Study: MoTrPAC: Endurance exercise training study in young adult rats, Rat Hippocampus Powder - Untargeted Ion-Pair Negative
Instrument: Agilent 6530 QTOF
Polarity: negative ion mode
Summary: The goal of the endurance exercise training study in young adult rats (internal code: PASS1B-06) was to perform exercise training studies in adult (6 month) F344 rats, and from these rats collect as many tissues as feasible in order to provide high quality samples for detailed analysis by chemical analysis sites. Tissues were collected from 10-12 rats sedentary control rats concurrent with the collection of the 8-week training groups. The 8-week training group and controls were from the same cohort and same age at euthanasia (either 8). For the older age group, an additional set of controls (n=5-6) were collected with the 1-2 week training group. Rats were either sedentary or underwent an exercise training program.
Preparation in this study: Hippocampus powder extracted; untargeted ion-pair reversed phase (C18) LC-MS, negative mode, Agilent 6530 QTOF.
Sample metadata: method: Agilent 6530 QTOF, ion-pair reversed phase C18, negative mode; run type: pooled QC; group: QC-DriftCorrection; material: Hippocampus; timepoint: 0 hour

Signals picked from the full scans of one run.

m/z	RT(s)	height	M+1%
591.069	87	9.9e2	-
1040.204	88	2.6e3	36
998.155	88	1.8e3	-
1181.223	88	1.8e3	-
716.120	88	1.8e3	-
941.234	88	1.7e3	-
1197.191	88	1.7e3	-
1082.251	88	1.6e3	-
563.070	88	1.6e3	-
1159.241	88	1.5e3	-
1056.176	88	1.5e3	-
1062.186	88	1.5e3	-
937.140	88	1.3e3	-
921.166	88	1.1e3	-
1078.158	88	1.0e3	-
1010.193	88	1.0e3	-
486.078	89	1.8e3	-
800.213	89	1.2e3	-
1177.135	89	1.1e3	-
826.133	90	1.9e3	-
1114.180	90	1.3e3	-
1134.244	90	1.2e3	-
1148.118	90	1.0e3	-
689.210	90	9.7e2	-
929.200	91	4.0e3	32
647.162	91	3.4e3	-
951.182	91	3.2e3	31
643.069	91	2.5e3	-
1072.135	91	2.3e3	-
971.246	91	2.2e3	35
1108.170	91	1.9e3	-
967.152	91	1.9e3	-
669.145	91	1.8e3	43
1112.264	91	1.6e3	28
1130.153	91	1.5e3	-
830.228	91	1.5e3	-
973.162	91	1.4e3	-
1070.217	92	3.6e3	39
1092.200	92	3.3e3	24
810.163	92	2.5e3	24
806.068	92	2.0e3	-
1106.075	92	1.3e3	-
989.133	92	1.2e3	-
824.039	92	1.1e3	-
993.224	92	1.1e3	-
802.055	92	1.1e3	-
985.125	92	1.1e3	-
901.024	92	1.0e3	-
1007.104	92	1.0e3	-
562.068	92	9.7e2	-
1050.153	93	4.4e3	-
627.097	93	3.8e3	21
784.088	93	3.1e3	19
746.134	93	2.9e3	-
987.122	93	9.7e2	-
704.087	94	3.8e3	-
1169.191	94	3.4e3	38
925.105	94	3.2e3	21
1088.104	94	2.4e3	41
931.117	94	2.4e3	-
314.029	94	2.0e3	-
1171.107	94	2.0e3	43
1165.095	94	1.7e3	49
1104.074	94	1.1e3	-
586.052	94	9.8e2	-
1149.126	95	3.4e3	33
947.087	95	2.8e3	37
1024.076	95	2.1e3	33
1030.089	95	2.0e3	34
1046.059	95	2.0e3	-
318.987	95	1.9e3	-
1193.090	95	1.1e3	-
943.074	95	1.1e3	-
953.100	95	1.1e3	-
1191.172	96	3.9e3	23
303.013	96	3.7e3	-
1008.106	96	3.5e3	38
867.088	96	3.5e3	30
986.125	96	3.0e3	-
601.021	96	2.9e3	-
1066.124	96	2.5e3	31
742.040	96	2.5e3	-
883.058	96	2.4e3	40
1127.143	96	1.8e3	-
1051.153	96	1.5e3	35
481.986	96	1.3e3	-
1084.010	96	1.3e3	39
1128.057	96	1.2e3	-
770.033	96	1.0e3	-
1052.067	96	1.0e3	51
1042.046	96	9.6e2	-
585.050	97	3.3e3	-
889.070	97	2.5e3	-
239.937	97	2.3e3	-
1187.076	97	2.2e3	44
790.097	97	1.9e3	-
466.014	97	1.7e3	-
965.056	97	1.2e3	-
781.990	97	1.1e3	-
807.987	97	1.1e3	-
1132.073	97	9.9e2	-
726.070	98	3.3e3	-
764.022	98	2.6e3	-
748.051	98	2.2e3	-
460.004	98	2.2e3	-
905.040	98	2.1e3	-
982.992	98	1.9e3	-
383.097	98	1.5e3	-
786.004	98	1.5e3	-
174.040	98	1.5e3	-
1062.022	98	1.3e3	-
779.993	98	1.1e3	-
607.032	99	2.1e3	26
623.004	99	1.9e3	-
1068.042	99	1.7e3	-
927.021	99	1.5e3	-
1126.055	99	1.3e3	-
949.004	99	1.2e3	-
1094.119	99	1.1e3	-
923.009	99	1.0e3	-
1110.088	100	1.7e3	-
969.067	100	1.4e3	-
400.984	100	1.1e3	-
665.051	100	1.0e3	-
911.052	100	1.0e3	-
942.994	100	1.0e3	-
1090.024	101	1.1e3	-
644.988	101	1.0e3	-
1165.995	101	1.0e3	66
1123.966	101	1.0e3	-
970.987	103	1.1e3	-
194.907	105	1.2e3	-
477.067	106	1.0e3	-
243.063	107	1.6e3	-
488.015	107	1.2e3	-
145.063	107	9.8e2	-
148.044	108	2.4e3	-
230.047	108	1.8e3	-
111.021	108	1.5e3	-
319.077	109	2.4e3	-
117.929	109	1.9e3	-
470.040	109	1.1e3	-
552.042	109	1.0e3	-
234.975	109	9.8e2	-
388.037	110	1.3e3	-
141.017	111	2.2e3	-
570.013	111	1.2e3	-
59.015	111	1.2e3	-
565.994	111	1.0e3	-
659.956	112	1.1e3	-
117.931	114	1.3e3	-
957.967	114	1.0e3	-
1038.933	115	1.6e3	52
381.010	115	1.0e3	-
474.968	117	1.0e3	-
498.980	118	1.1e3	-
414.979	118	1.1e3	-
479.010	121	1.8e3	-
146.968	121	1.5e3	-
533.043	121	1.4e3	-
566.978	121	9.9e2	-
574.999	121	9.7e2	-
397.007	122	2.7e3	-
463.013	122	2.1e3	-
561.011	122	1.8e3	-
982.997	122	1.6e3	-
572.974	122	1.4e3	-
496.977	122	1.4e3	-
492.959	122	1.2e3	-
609.055	122	1.0e3	-
580.983	122	1.0e3	-
494.987	122	9.9e2	-
638.973	123	1.8e3	-
293.051	123	1.6e3	-
480.985	123	1.3e3	-
220.009	123	1.3e3	-
662.991	123	1.2e3	-
456.994	123	1.0e3	-
556.972	124	1.7e3	-
656.954	124	1.4e3	-
561.002	124	1.1e3	-
1039.929	124	1.0e3	-
714.947	124	9.8e2	-
545.016	125	1.4e3	-
490.966	125	1.3e3	-
562.989	125	1.2e3	-
124.008	128	1.1e3	-
250.952	130	1.3e3	-
180.067	131	3.6e3	-
491.132	131	2.2e3	-
480.204	131	1.9e3	-
409.130	131	1.8e3	-
333.143	131	1.6e3	-
117.929	131	1.5e3	-
644.210	131	1.1e3	-
634.061	131	1.1e3	-
562.206	132	2.0e3	-
325.040	132	1.5e3	-
530.183	132	1.3e3	-
415.148	132	1.0e3	-
486.221	133	1.7e3	-
446.064	133	1.1e3	-
236.003	134	1.3e3	-
568.224	134	1.1e3	-
288.077	134	9.8e2	-
531.088	134	9.8e2	-
497.151	135	1.4e3	-
710.049	135	9.8e2	-
705.135	136	1.2e3	-
616.089	137	1.4e3	-
470.055	137	1.4e3	-
464.036	137	1.3e3	-
692.075	138	1.3e3	-
458.104	138	1.1e3	-
424.136	139	3.2e3	-
130.945	139	3.0e3	-
452.083	139	2.2e3	-
212.091	139	2.1e3	-
576.107	139	1.9e3	-
540.105	139	1.4e3	-
599.142	139	1.2e3	-
447.171	140	2.8e3	-
623.132	140	2.5e3	-
688.179	140	1.4e3	-
665.158	140	1.4e3	-
215.065	140	1.4e3	-
858.210	140	1.1e3	-
758.238	140	1.1e3	-
430.075	141	3.1e3	-
647.183	141	2.1e3	-
1033.990	141	2.1e3	-
565.182	141	1.9e3	-
796.249	141	1.8e3	-
671.323	141	1.8e3	-
626.206	141	1.3e3	-
576.158	141	1.3e3	-
682.254	141	1.1e3	-
681.136	141	1.1e3	-
670.214	141	1.0e3	-
801.158	141	9.9e2	-
606.173	141	9.8e2	-
518.246	142	3.8e3	-
359.150	142	3.3e3	-
289.185	142	3.2e3	-
696.274	142	3.1e3	43
1040.039	142	3.1e3	41
594.229	142	2.9e3	-
567.190	142	2.5e3	-
720.266	142	2.4e3	-
595.337	142	2.1e3	-
524.264	142	1.9e3	-
683.273	142	1.9e3	-
765.280	142	1.9e3	-
753.325	142	1.8e3	-
459.125	142	1.8e3	-
601.269	142	1.8e3	-
747.305	142	1.7e3	-
490.098	142	1.7e3	-
742.394	142	1.7e3	-
529.176	142	1.7e3	-
940.003	142	1.5e3	-
784.296	142	1.4e3	-
725.180	142	1.4e3	-
718.253	142	1.4e3	72
465.144	142	1.3e3	-
591.111	142	1.3e3	-
618.223	142	1.1e3	-
517.138	142	1.0e3	-
588.110	142	1.0e3	-
610.198	142	1.0e3	-
632.222	142	1.0e3	-
815.268	142	9.7e2	-
512.227	143	3.6e3	26
430.078	143	3.4e3	-
441.153	143	3.3e3	24
589.319	143	3.2e3	-
402.159	143	3.0e3	-
365.169	143	2.9e3	-
130.088	143	2.7e3	-
572.100	143	2.6e3	-
583.299	143	2.5e3	-
558.165	143	2.5e3	-
643.174	143	2.5e3	-
442.262	143	2.5e3	-
665.303	143	2.4e3	-
612.201	143	2.3e3	-
530.198	143	2.3e3	-
536.217	143	1.9e3	-
543.199	143	1.8e3	-
676.231	143	1.8e3	-
110.025	143	1.7e3	-
448.195	143	1.6e3	-
694.206	143	1.6e3	-
559.167	143	1.5e3	-
699.116	143	1.4e3	-
878.253	143	1.3e3	-
849.349	143	1.2e3	-
798.242	143	1.2e3	-
417.072	143	1.2e3	-
617.112	143	1.2e3	-
713.222	143	1.1e3	-
535.107	143	1.1e3	-
667.154	143	1.1e3	-
741.284	143	1.1e3	-
663.153	143	1.0e3	-
729.187	143	1.0e3	-
589.175	143	1.0e3	-
478.143	144	3.6e3	31
702.293	144	3.3e3	27
714.245	144	2.8e3	-
541.128	144	2.3e3	-
555.235	144	2.2e3	-
600.248	144	2.0e3	-
360.999	144	1.8e3	-
564.183	144	1.7e3	-
855.369	144	1.7e3	-
494.109	144	1.6e3	-
701.094	144	1.5e3	-
645.167	144	1.5e3	-
674.137	144	1.4e3	-
776.207	144	1.3e3	-
412.112	144	1.3e3	-
1041.037	144	1.3e3	-
748.414	144	1.2e3	-
578.115	144	1.2e3	-
288.076	144	1.2e3	-
371.188	144	1.1e3	-
543.123	144	1.1e3	-
688.187	144	1.1e3	-
763.141	144	1.1e3	-
492.093	144	1.0e3	-
200.057	144	1.0e3	-
625.201	145	3.5e3	-
631.220	145	3.1e3	-
831.226	145	1.5e3	-
705.130	145	1.3e3	-
569.092	145	1.2e3	-
569.189	145	1.2e3	-
111.022	145	1.2e3	-
432.074	145	1.1e3	-
809.250	145	1.1e3	-
453.188	145	1.0e3	-
523.156	146	2.9e3	-
662.187	146	1.9e3	-
540.044	146	1.6e3	-
560.148	146	1.4e3	-
585.101	146	1.2e3	-
683.117	146	1.1e3	-
707.203	146	1.1e3	-
807.176	146	1.1e3	-
576.112	147	3.0e3	28
472.125	147	2.7e3	-
554.127	147	2.7e3	39
512.079	147	2.3e3	35
543.052	147	2.2e3	-
605.158	147	2.0e3	-
370.080	147	1.4e3	-
528.069	147	1.2e3	-
500.124	147	1.2e3	-
696.121	147	1.1e3	-
594.084	147	1.1e3	-
697.122	147	1.0e3	-
342.988	147	9.9e2	-
574.100	147	9.9e2	-
509.113	148	3.0e3	-
359.004	148	2.3e3	-
536.057	148	1.6e3	-
588.067	148	1.3e3	-
441.006	149	2.0e3	-
325.065	149	1.8e3	-
658.114	149	1.5e3	-
545.044	149	1.3e3	-
646.017	149	1.1e3	-
534.079	150	2.4e3	-
546.041	150	1.7e3	-
612.045	150	1.4e3	-
483.054	150	1.3e3	-
443.002	150	1.2e3	-
957.969	150	1.1e3	-
423.034	151	2.3e3	-
505.036	151	2.2e3	-
401.052	151	1.9e3	-
552.057	151	1.8e3	-
616.077	151	1.5e3	-
516.992	151	1.4e3	-
538.988	151	1.4e3	-
429.050	151	1.4e3	-
692.059	151	1.0e3	-
628.043	152	1.7e3	-
134.048	152	1.7e3	-
523.007	152	1.3e3	-
288.079	152	1.3e3	-
710.040	152	1.1e3	-
1051.947	153	1.4e3	-
456.995	153	1.4e3	-
587.038	154	1.4e3	-
740.946	154	9.8e2	-
217.003	155	2.1e3	-
545.010	155	1.5e3	-
732.933	155	9.8e2	-
